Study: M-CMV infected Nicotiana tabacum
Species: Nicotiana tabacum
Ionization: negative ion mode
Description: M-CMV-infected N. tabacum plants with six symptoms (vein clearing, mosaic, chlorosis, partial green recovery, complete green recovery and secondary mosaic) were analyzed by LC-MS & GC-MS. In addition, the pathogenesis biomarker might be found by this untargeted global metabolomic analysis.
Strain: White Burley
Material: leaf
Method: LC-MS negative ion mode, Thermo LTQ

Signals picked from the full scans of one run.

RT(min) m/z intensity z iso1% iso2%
2.40 406.3 7.7e2 - - -
2.41 323.0 2.8e3 - - -
2.41 342.3 1.3e3 - - -
2.41 419.3 1.3e3 1 39 -
2.41 371.2 1.1e3 - - -
2.41 321.2 1.5e3 - - -
2.41 322.3 9.5e2 - - -
2.41 362.2 7.4e2 - - -
2.42 501.2 7.7e2 - - -
2.42 523.3 7.6e2 - - -
2.42 517.2 7.5e2 - - -
2.43 367.2 1.0e3 - - -
2.44 441.2 2.1e3 - - -
2.44 314.2 9.0e2 - - -
2.45 286.3 1.0e3 - - -
2.45 459.4 9.2e2 - - -
2.45 458.4 8.1e2 - - -
2.45 435.4 7.3e2 - - -
2.45 486.3 2.7e3 1 43 21
2.45 363.2 1.3e3 - - -
2.45 386.4 8.6e2 - - -
2.46 311.2 1.1e3 - - -
2.46 401.3 8.7e2 - - -
2.46 819.2 8.6e2 - - -
2.46 537.3 7.6e2 - - -
2.46 714.6 7.1e2 - - -
2.47 421.1 6.1e3 1 18 18
2.47 306.2 9.9e2 - - -
2.47 301.3 9.8e2 - - -
2.47 336.3 7.8e2 - - -
2.48 393.2 1.5e3 - - -
2.48 235.2 1.4e3 - - -
2.48 426.2 7.7e2 - - -
2.48 533.1 7.2e2 - - -
2.49 509.2 2.1e3 - - -
2.49 515.2 1.6e3 1 35 -
2.49 431.3 1.2e3 - - -
2.49 397.3 1.1e3 - - -
2.49 361.2 9.9e2 - - -
2.49 236.2 9.4e2 - - -
2.49 453.3 7.5e2 - - -
2.50 264.2 1.8e3 - - -
2.50 374.3 7.2e2 - - -
2.50 349.2 3.9e3 - - -
2.50 417.4 3.3e3 1 22 -
2.50 527.2 1.4e3 1 43 -
2.50 342.2 1.1e3 - - -
2.50 529.3 7.5e2 - - -
2.50 378.2 7.4e2 - - -
2.51 219.1 1.7e3 - - -
2.51 416.4 1.1e3 - - -
2.51 391.3 1.1e3 - - -
2.51 430.2 8.1e2 - - -
2.51 275.1 7.8e2 - - -
2.52 463.2 9.3e2 - - -
2.53 521.3 1.6e3 1 38 -
2.53 296.6 7.3e2 - - -
2.54 322.2 1.5e3 - - -
2.54 423.4 1.4e3 - - -
2.54 190.3 1.3e3 - - -
2.54 436.3 8.0e2 - - -
2.54 560.4 7.9e2 - - -
2.54 356.1 7.3e2 - - -
2.54 245.0 1.5e3 - - -
2.55 317.5 1.3e3 - - -
2.55 316.4 8.6e2 - - -
2.55 499.0 7.2e2 - - -
2.57 320.2 3.1e3 - - -
2.57 261.1 3.1e3 - - -
2.57 433.4 1.6e3 1 44 -
2.57 366.3 1.1e3 - - -
2.57 329.2 8.5e2 - - -
2.57 420.5 7.6e2 - - -
2.58 361.2 3.0e3 1 22 -
2.58 714.5 2.0e3 1 56 -
2.58 357.2 1.9e3 - - -
2.58 397.2 1.8e3 1 38 -
2.59 365.2 1.9e3 - - -
2.59 237.0 1.5e3 - - -
2.59 307.2 7.8e2 - - -
2.59 503.2 7.3e2 - - -
2.59 125.0 6.0e3 - - -
2.59 499.3 1.9e3 1 45 -
2.59 247.1 1.8e3 1 24 -
2.59 200.1 1.6e3 - - -
2.59 315.1 7.4e2 - - -
2.61 419.3 1.4e3 1 37 -
2.61 372.2 1.3e3 - - -
2.61 340.1 1.1e3 - - -
2.61 358.3 1.1e3 - - -
2.61 403.2 1.0e3 - - -
2.62 405.2 2.3e3 1 36 -
2.62 421.0 8.3e2 - - -
2.63 215.1 2.7e3 - - -
2.63 277.1 9.4e2 - - -
2.63 214.2 5.2e3 - - -
2.63 275.9 1.5e3 - - -
2.63 192.2 1.3e3 - - -
2.63 553.2 1.0e3 1 54 -
2.63 212.1 1.0e3 - - -
